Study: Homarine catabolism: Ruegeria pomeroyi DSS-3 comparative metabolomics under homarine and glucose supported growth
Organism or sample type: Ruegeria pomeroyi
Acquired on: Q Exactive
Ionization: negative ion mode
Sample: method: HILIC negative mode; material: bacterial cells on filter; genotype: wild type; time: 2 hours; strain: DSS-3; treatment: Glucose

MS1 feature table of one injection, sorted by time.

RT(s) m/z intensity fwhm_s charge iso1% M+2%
1346 199.0732 4.3e4 10 - - -
1346 238.8884 4.1e4 6 - - -
1346 61.0043 4.0e4 10 - - -
1347 95.0602 4.9e4 39 - - -
1349 189.0411 4.2e4 23 - - -
1350 225.0890 7.1e4 27 - - -
1350 219.0882 6.0e4 24 - - -
1350 169.0510 5.3e4 20 - - -
1350 196.0622 4.8e4 35 - - -
1350 108.0443 4.7e4 10 - - -
1350 229.0840 4.4e4 8 - - -
1351 82.0478 3.6e4 20 - - -
1351 99.0075 3.6e4 8 - - -
1352 61.0166 1.6e5 9 - - -
1352 167.0566 5.1e4 19 - - -
1352 119.0351 4.7e4 23 - - -
1352 240.0887 4.3e4 7 - - -
1352 256.8906 4.0e4 10 - - -
1352 237.0890 3.7e4 10 - - -
1352 154.0247 3.5e4 9 - - -
1354 117.0446 5.6e4 29 - - -
1355 230.1045 6.6e4 28 - - -
1355 164.0651 6.1e4 9 - - -
1355 118.9409 4.8e4 20 - - -
1355 188.9387 4.3e4 42 - - -
1355 248.9731 3.9e4 15 - - -
1356 153.0660 3.6e4 14 - - -
1357 97.0394 2.7e5 87 - - -
1357 262.9070 5.4e4 25 - - -
1357 221.0674 4.0e4 9 - - -
1357 211.0731 4.0e4 31 - - -
1357 238.9484 3.5e4 8 - - -
1357 199.0731 3.4e4 9 - - -
1358 69.0162 4.2e4 13 - - -
1359 214.0803 9.8e4 38 - - -
1359 237.1242 6.0e4 64 - - -
1359 107.0369 5.9e4 13 - - -
1359 96.0190 4.5e4 27 - - -
1360 199.1698 3.9e4 12 - - -
1360 146.0237 3.5e4 15 - - -
1362 128.0090 4.3e4 12 - - -
1363 116.0242 1.5e5 39 - - -
1363 209.0677 4.0e4 8 - - -
1364 103.0388 4.8e4 12 - - -
1365 61.0164 7.5e4 9 - - -
1365 61.0258 4.8e4 40 - - -
1365 167.0454 4.5e4 22 - - -
1365 229.0838 4.4e4 8 - - -
1365 188.0822 4.3e4 11 - - -
1365 188.0934 4.0e4 9 - - -
1365 84.0442 3.6e4 13 - - -
1366 93.0445 4.2e4 16 - - -
1367 134.9808 4.6e4 8 - - -
1368 143.0452 3.4e4 4 - - -
1369 143.0703 3.6e4 31 - - -
1370 61.0168 1.1e5 6 - - -
1370 181.0724 6.2e4 6 - - -
1370 118.0078 5.9e4 56 - - -
1370 256.2362 5.3e4 8 - - -
1370 124.0393 3.5e4 9 - - -
1372 238.9483 6.4e4 12 - - -
1372 157.0112 6.3e4 31 - - -
1372 61.0086 5.7e4 26 - - -
1372 237.0891 4.4e4 9 - - -
1372 213.0875 4.3e4 24 - - -
1372 122.0712 4.2e4 48 - - -
1372 222.9296 4.0e4 8 - - -
1372 137.0709 3.5e4 7 - - -
1374 117.0197 6.8e4 6 - - -
1374 188.9388 3.5e4 9 - - -
1375 214.0805 1.3e5 39 - - -
1375 406.9021 4.2e4 33 - - -
1375 116.9584 4.2e4 9 - - -
1375 96.9836 4.0e4 17 - - -
1376 231.0883 4.5e4 22 - - -
1376 240.0887 4.3e4 11 - - -
1377 139.0613 4.9e4 12 - - -
1378 120.0191 1.8e5 21 - - -
1378 96.0190 6.7e4 7 - - -
1378 164.0569 5.3e4 27 - - -
1378 255.0998 4.4e4 14 - - -
1378 223.0832 4.0e4 11 - - -
1378 171.0403 3.8e4 11 - - -
1379 169.0610 4.9e4 13 - - -
1379 171.1381 4.4e4 8 - - -
1379 96.0442 4.2e4 24 - - -
1379 207.0517 3.5e4 6 - - -
1380 61.0171 1.3e5 8 - - -
1380 61.0043 6.9e4 13 - - -
1380 132.0293 4.3e4 14 - - -
1380 128.0091 3.7e4 7 - - -
1380 165.0183 3.6e4 6 - - -
1380 138.0379 3.5e4 5 - - -
1382 61.0268 6.2e4 19 - - -
1382 206.9518 7.9e4 19 - - -
1382 61.0261 6.2e4 31 - - -
1383 242.1045 6.2e4 11 - - -
1385 169.0511 7.1e4 51 - - -
1386 98.0346 2.3e5 5 - - -
1386 185.0824 9.4e4 42 - - -
1386 211.0731 5.4e4 13 - - -
1386 195.0882 5.1e4 6 - - -
1386 172.0701 4.1e4 11 - - -
1387 83.0319 6.8e4 7 - - -
1387 134.9596 6.7e4 9 - - -
1387 68.0241 6.1e4 11 - - -
1387 94.9630 5.0e4 7 - - -
1388 121.0284 1.2e5 15 - - -
1388 250.9475 8.1e4 47 - - -
1388 92.0129 6.6e4 10 - - -
1388 133.9840 5.4e4 19 - - -
1389 186.0777 2.0e5 143 - - -
1389 110.0235 1.6e5 32 - - -
1389 184.0621 1.4e5 13 - - -
1389 222.9145 1.1e5 9 - - -
1389 172.9760 8.4e4 56 - - -
1389 210.0780 8.4e4 42 - - -
1389 215.0682 6.0e4 13 - - -
1389 258.0995 5.1e4 7 - - -
1389 140.0343 4.8e4 13 - - -
1389 128.0454 4.3e4 11 - - -
1389 215.0569 4.1e4 10 - - -
1390 82.9597 7.2e4 9 - - -
1390 157.0112 5.4e4 11 - - -
1390 123.9015 4.9e4 37 - - -
1390 117.0909 4.6e4 7 - - -
1390 218.1042 4.1e4 29 - - -
1391 188.9537 8.6e4 57 - - -
1391 214.9331 6.6e4 38 - - -
1391 147.0190 4.7e4 23 - - -
1392 102.9875 6.2e4 25 - - -
1392 99.0075 4.9e4 16 - - -
1392 199.0731 4.0e4 11 - - -
1393 61.0358 1.4e5 23 - - -
1393 129.0546 7.1e4 25 - - -
1393 171.1380 4.3e4 6 - - -
1394 238.9482 6.3e4 26 - - -
1394 61.0260 6.2e4 5 - - -
1395 132.0386 4.6e4 5 - - -
1395 222.9294 4.3e4 14 - - -
1395 115.0024 4.0e4 10 - - -
1396 61.0168 1.4e5 11 - - -
1396 78.9577 7.2e4 61 - - -
1396 241.0840 7.2e4 29 - - -
1396 188.0934 5.2e4 9 - - -
1396 108.0320 4.9e4 11 - - -
1396 211.0618 4.0e4 10 - - -
1396 154.9588 9.1e4 9 - - -
1396 165.0660 8.1e4 6 - - -
1396 242.1044 6.3e4 14 - - -
1396 61.0367 6.3e4 8 - - -
1396 206.9518 5.1e4 7 - - -
1398 195.0517 6.0e4 15 - - -
1398 122.9664 5.3e4 4 - - -
1398 89.0132 1.7e5 31 - - -
1398 116.0340 1.1e5 16 - - -
1398 141.0004 1.0e5 39 - - -
1398 162.0493 5.0e4 6 - - -
1399 164.9385 5.1e4 39 - - -
1400 132.9832 1.6e5 49 - - -
1400 230.1044 1.0e5 38 - - -
1400 174.0301 9.4e4 18 - - -
1400 229.0840 7.0e4 41 - - -
1400 163.0252 4.6e4 12 - - -
1402 172.0620 2.0e5 73 - - -
1402 214.0803 1.2e5 36 - - -
1402 240.0888 6.4e4 26 - - -
1402 149.0710 5.9e4 8 - - -
1402 123.0664 5.2e4 10 - - -
1402 171.1380 4.8e4 8 - - -
1402 178.0251 4.5e4 13 - - -
1402 179.0644 3.6e4 7 - - -
1403 134.9597 6.6e4 24 - - -
1404 87.0075 2.6e5 21 - - -
1404 174.0777 1.0e5 29 - - -
1404 200.0936 7.6e4 41 - - -
1404 259.0948 7.4e4 17 - - -
1404 255.1000 7.2e4 33 - - -
1404 61.9881 6.6e4 8 - - -
1404 146.0462 5.5e4 8 - - -
1404 242.0681 5.3e4 7 - - -
1404 115.0056 4.3e4 12 - - -
1405 129.0294 2.1e5 23 - - -
1405 243.0998 7.9e4 29 - - -
1405 184.0719 7.9e4 25 - - -
1405 64.0180 7.0e4 9 - - -
1405 109.0224 6.8e4 8 - - -
1405 148.0142 6.7e4 20 - - -
1405 124.0029 6.1e4 6 - - -
1405 130.0135 5.4e4 7 - - -
1405 256.0838 5.3e4 5 - - -
1406 215.0933 8.8e4 11 - - -
1407 283.2642 7.5e4 24 - - -
1407 82.0479 5.4e4 9 - - -
1407 199.0729 5.4e4 7 - - -
1407 97.0112 4.7e4 9 - - -
1407 82.9597 4.1e4 5 - - -
1408 171.0668 3.4e5 97 - - -
1408 92.0129 1.1e5 28 - - -
1408 145.0397 7.8e4 24 - - -
1408 61.0086 7.8e4 16 - - -
1408 151.0251 7.0e4 6 - - -
1408 151.0140 6.4e4 13 - - -
1409 198.0779 1.4e5 80 - - -
1409 174.0413 7.1e4 37 - - -
1409 162.9592 4.3e4 9 - - -
1410 226.8318 6.1e4 12 - - -
1411 84.9894 6.3e4 38 - - -
1411 158.0714 6.1e4 53 - - -
1411 201.0411 5.9e4 21 - - -
1411 180.0600 5.5e4 8 - - -
1412 172.9695 1.0e5 75 - - -
1412 176.0820 9.6e4 12 - - -
1412 122.9664 6.0e4 14 - - -
1413 226.0731 8.7e4 13 - - -
1413 227.0572 6.3e4 20 - - -
1413 163.0253 5.2e4 10 - - -
1414 222.9145 7.8e4 26 - - -
1414 186.0665 7.3e4 14 - - -
1414 234.0994 7.2e4 54 - - -
1414 222.9297 4.8e4 8 - - -
1414 147.0666 3.4e5 71 - - -
1414 104.0241 2.5e5 7 - - -
1414 127.0137 2.1e5 18 - - -
1414 103.0289 8.5e4 18 - - -
1414 80.0129 8.2e4 8 - - -
1414 179.0454 7.9e4 18 - - -
1414 90.0186 7.9e4 6 - - -
1414 183.0668 7.6e4 64 - - -
1414 211.0830 6.1e4 9 - - -
1414 154.9588 5.3e4 10 - - -
1414 171.1382 5.3e4 8 - - -
1414 293.1760 5.0e4 10 - - -
1414 259.0948 4.0e4 9 - - -
1415 178.0727 1.0e5 59 - - -
1415 175.0253 6.4e4 25 - - -
1416 83.0000 8.0e4 14 - - -
1417 214.0816 7.9e4 7 - - -
1417 140.0536 6.0e4 10 - - -
1417 125.0538 5.1e4 6 - - -
1417 100.0222 4.5e4 9 - - -
1418 100.0391 2.7e5 26 - - -
1418 112.0266 7.2e4 8 - - -
1419 157.0246 7.6e4 7 - - -
1419 195.0881 5.8e4 26 - - -
1420 157.0609 8.2e4 17 - - -
1420 193.0360 6.0e4 5 - - -
1420 160.9091 5.5e4 19 - - -
1420 98.0428 4.4e4 9 - - -
1420 142.0498 4.3e4 6 - - -
1422 228.0695 4.2e4 6 - - -
1423 103.0137 4.8e4 10 - - -
1424 61.0026 1.4e5 16 - - -
1425 61.0006 3.6e5 134 - - -
1425 76.9688 2.8e5 129 - - -
1425 205.1592 5.5e4 10 - - -
1427 158.9078 6.1e4 9 - - -
1428 123.0300 2.3e5 30 - - -
1428 122.0712 9.5e4 25 - - -
1428 229.0727 8.4e4 41 - - -
1428 202.0616 8.2e4 8 - - -
1428 119.0477 6.4e4 8 - - -
1429 139.0696 5.9e4 6 - - -
1430 61.0165 1.5e5 22 - - -
1430 164.0569 1.1e5 54 - - -
1430 234.0631 7.3e4 8 - - -
1430 173.0560 6.6e4 9 - - -
1430 256.0841 6.4e4 5 - - -
1430 222.0626 5.4e4 7 - - -
1432 177.0774 3.5e5 114 - - -
1432 120.9712 1.4e5 11 - - -
1432 126.0661 1.2e5 16 - - -
1432 115.0289 1.1e5 20 - - -
1432 119.0603 1.1e5 73 - - -
1432 204.0773 8.5e4 33 - - -
1432 259.0948 8.4e4 15 - - -
1432 247.0835 8.0e4 9 - - -
1432 123.0664 7.9e4 12 - - -
1432 193.0359 6.6e4 8 - - -
1432 274.0948 5.9e4 10 - - -
1432 283.2643 5.2e4 5 - - -
1433 117.0196 2.5e5 14 - - -
1433 96.0554 2.4e5 16 - - -
1433 188.0571 2.1e5 108 - - -
1433 172.0508 1.5e5 67 - - -
1433 203.0932 1.4e5 62 - - -
1433 162.0776 1.2e5 57 - - -
1433 135.0665 1.2e5 35 - - -
1433 183.0516 1.1e5 18 - - -
1433 156.0557 1.1e5 16 - - -
1433 104.0341 1.0e5 7 - - -
1433 161.0824 9.9e4 50 - - -
1433 226.8257 9.6e4 56 - - -
1433 231.0884 9.2e4 38 - - -
1433 215.0682 9.1e4 19 - - -
1433 241.0840 8.0e4 15 - - -
1433 70.0286 7.9e4 6 - - -
1433 208.0834 7.4e4 10 - - -
1433 64.0180 7.4e4 8 - - -
1433 68.0241 7.4e4 11 - - -
1433 123.8537 7.2e4 22 - - -
1433 150.0493 7.0e4 9 - - -
1434 258.0996 8.2e4 28 - - -
1435 103.0388 6.8e4 21 - - -
1435 172.9762 6.0e4 9 - - -
1436 214.0811 1.5e5 16 - - -
1436 110.0366 9.6e4 34 - - -
1436 103.0289 8.6e4 17 - - -
1436 192.0883 8.4e4 7 - - -
1436 224.0673 7.9e4 10 - - -
1436 84.0206 7.6e4 47 - - -
1436 179.0646 6.0e4 6 - - -
1436 194.0676 5.9e4 5 - - -
1436 124.0586 5.8e4 11 - - -
1437 175.0253 1.0e5 12 - - -
1437 95.0602 9.4e4 44 - - -
1437 84.9894 9.2e4 12 - - -
1437 134.9597 5.7e4 8 - - -
1438 73.0395 8.9e4 16 - - -
1438 229.0839 8.5e4 8 - - -
1438 151.0377 7.0e4 8 - - -
1439 180.0771 2.4e5 94 - - -
1439 106.0160 1.6e5 13 - - -
1439 90.0183 1.4e5 12 - - -
1440 135.0553 3.2e5 104 - - -
1440 126.0185 3.0e5 26 - - -
1440 123.9000 5.7e4 6 - - -
1441 111.0382 8.5e4 15 - - -
1441 145.0397 8.4e4 24 - - -
1441 141.0005 8.1e4 19 - - -
1441 124.0222 6.5e4 12 - - -
1442 63.9612 8.3e4 15 - - -
1442 82.9597 7.8e4 7 - - -
1442 155.0355 5.9e4 14 - - -
1442 119.0432 5.9e4 11 - - -
1443 84.0272 3.4e5 72 - - -
1443 104.0242 2.7e5 73 - - -
1443 262.0946 1.2e5 23 - - -
1443 107.0368 1.2e5 39 - - -
1443 130.0499 8.9e4 41 - - -
1443 239.0783 8.8e4 16 - - -
1443 174.0776 7.9e4 32 - - -
1443 119.0477 7.6e4 22 - - -
1443 215.0935 6.8e4 8 - - -
1443 169.0510 6.6e4 16 - - -
1443 121.0144 6.2e4 29 - - -
1443 227.0681 6.1e4 8 - - -
1443 85.9983 5.2e4 7 - - -
1444 290.0895 8.2e4 21 - - -
1444 200.0669 7.8e4 21 - - -
1445 139.0614 1.2e5 34 - - -
1445 121.0282 1.2e5 24 - - -
1445 251.0784 7.7e4 11 - - -
1445 222.0629 7.2e4 7 - - -
1445 87.0269 9.5e4 22 - - -
1445 250.0944 8.3e4 21 - - -
1445 164.9385 5.3e4 14 - - -
1446 234.0993 1.0e5 39 - - -
1446 194.0677 8.4e4 33 - - -
1446 267.0734 7.7e4 16 - - -
1446 260.0789 7.2e4 11 - - -
1446 283.2643 6.0e4 21 - - -
1446 136.9981 6.0e4 23 - - -
1447 112.9980 3.0e5 34 - - -
1447 112.0140 2.7e5 69 - - -
1447 115.0752 2.5e5 12 - - -
1447 181.0724 1.9e5 72 - - -
1447 161.0347 1.1e5 55 - - -
1447 156.0558 8.1e4 14 - - -
1447 202.0615 7.6e4 14 - - -
1447 224.0673 7.5e4 9 - - -
1447 222.0515 7.0e4 10 - - -
1447 143.0088 6.1e4 14 - - -
1448 99.0551 1.5e5 71 - - -
1448 176.0821 1.0e5 74 - - -
1448 241.0841 6.4e4 16 - - -
1448 252.0734 4.9e4 6 - - -
1449 165.0660 9.3e4 54 - - -
1449 64.0180 8.2e4 35 - - -
1449 120.0318 6.4e4 17 - - -
1451 98.0428 8.4e4 24 - - -
1452 229.0727 8.8e4 37 - - -
1452 141.0489 8.4e4 18 - - -
1452 211.0621 8.3e4 9 - - -
1452 188.9536 7.7e4 24 - - -
1452 123.8976 6.8e4 27 - - -
1452 211.0468 6.6e4 8 - - -
1452 134.0236 6.0e4 10 - - -
1452 68.0241 5.5e4 8 - - -
1453 124.0267 7.7e4 10 - - -
1453 306.0846 6.2e4 11 - - -
1454 117.0294 1.1e5 23 - - -
1454 112.0265 1.1e5 27 - - -
1454 234.0630 9.1e4 13 - - -
1454 125.0538 8.7e4 30 - - -
1454 82.9597 6.3e4 15 - - -
1454 229.0840 5.7e4 11 - - -
1454 324.0949 4.5e4 6 - - -
1455 203.0569 3.1e5 77 - - -
1455 89.0132 2.8e5 63 - - -
